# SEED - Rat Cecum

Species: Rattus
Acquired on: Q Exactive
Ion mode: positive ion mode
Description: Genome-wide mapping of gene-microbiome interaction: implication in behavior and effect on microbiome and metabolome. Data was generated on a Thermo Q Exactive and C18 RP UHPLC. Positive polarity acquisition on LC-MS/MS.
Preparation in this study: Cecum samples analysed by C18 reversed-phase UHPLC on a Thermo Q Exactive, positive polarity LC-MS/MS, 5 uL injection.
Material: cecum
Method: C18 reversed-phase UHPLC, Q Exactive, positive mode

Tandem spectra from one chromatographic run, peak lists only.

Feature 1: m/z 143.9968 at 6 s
122.019(46.31)
121.966(11.32)
120.024(35.16)
102.970(19.32)
102.948(4.94)
97.008(9.73)
84.960(100.00)
84.938(5.47)

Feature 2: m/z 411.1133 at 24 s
275.074(18.98)
163.061(31.52)
159.027(100.00)
133.084(4.74)
104.036(4.62)
97.957(4.28)
94.898(5.15)
84.081(4.86)
72.890(3.97)

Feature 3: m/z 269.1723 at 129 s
269.172(100.00)
227.140(9.08)
157.061(53.61)
153.077(7.23)
50.954(5.65)

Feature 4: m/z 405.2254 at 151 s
405.225(100.00)
387.214(12.70)
362.500(2.79)
129.102(3.67)
70.456(2.64)
67.282(2.74)
66.112(2.33)
65.827(2.65)
56.453(2.40)
52.471(2.42)

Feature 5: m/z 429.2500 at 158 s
429.245(100.00)
225.924(7.22)
103.039(9.67)
92.881(7.43)
86.096(18.29)
84.081(10.74)
72.081(7.57)
71.000(6.61)
70.065(7.48)
69.065(6.74)
55.894(5.55)
50.897(5.56)

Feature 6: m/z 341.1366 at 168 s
341.135(100.00)
241.100(6.84)
229.155(13.71)
148.154(5.69)
86.097(6.76)
70.065(12.59)

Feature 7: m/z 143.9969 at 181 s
122.019(84.77)
121.966(46.29)
120.981(3.09)
120.024(89.94)
103.955(4.82)
102.970(17.19)
102.013(5.83)
97.008(29.54)
84.960(100.00)
78.997(9.06)
62.929(8.34)
60.958(3.15)

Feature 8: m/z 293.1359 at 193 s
293.137(100.00)
247.076(7.31)
168.102(8.18)
129.005(5.40)
71.983(5.86)

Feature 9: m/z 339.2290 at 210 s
339.228(100.00)
239.176(7.42)
139.123(11.29)
126.091(13.09)
121.101(6.54)
90.923(4.92)
83.086(9.10)
56.931(4.49)

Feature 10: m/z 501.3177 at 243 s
293.186(23.70)
179.070(16.99)
168.101(100.00)
108.080(13.87)

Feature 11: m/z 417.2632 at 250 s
417.267(100.00)
400.258(12.15)
399.253(85.30)
381.243(79.25)
376.253(14.22)
375.250(34.64)
363.232(45.07)
353.247(31.93)
310.103(30.93)
275.164(16.09)
273.148(12.87)
255.138(15.39)
241.122(12.89)
227.143(11.57)
185.133(15.10)
171.117(11.83)
159.117(16.74)
151.075(14.54)
145.101(25.12)
135.080(25.22)
121.101(11.41)
119.085(16.76)
107.086(45.36)
105.070(13.64)
95.086(13.90)
93.070(15.70)
85.065(14.54)
81.070(11.21)

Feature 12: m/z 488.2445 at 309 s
448.224(14.49)
447.218(100.00)
429.209(55.62)
428.320(4.19)
412.204(6.00)
411.199(34.23)
400.789(4.07)
332.150(3.76)
263.775(3.68)
189.082(4.44)
60.931(3.14)
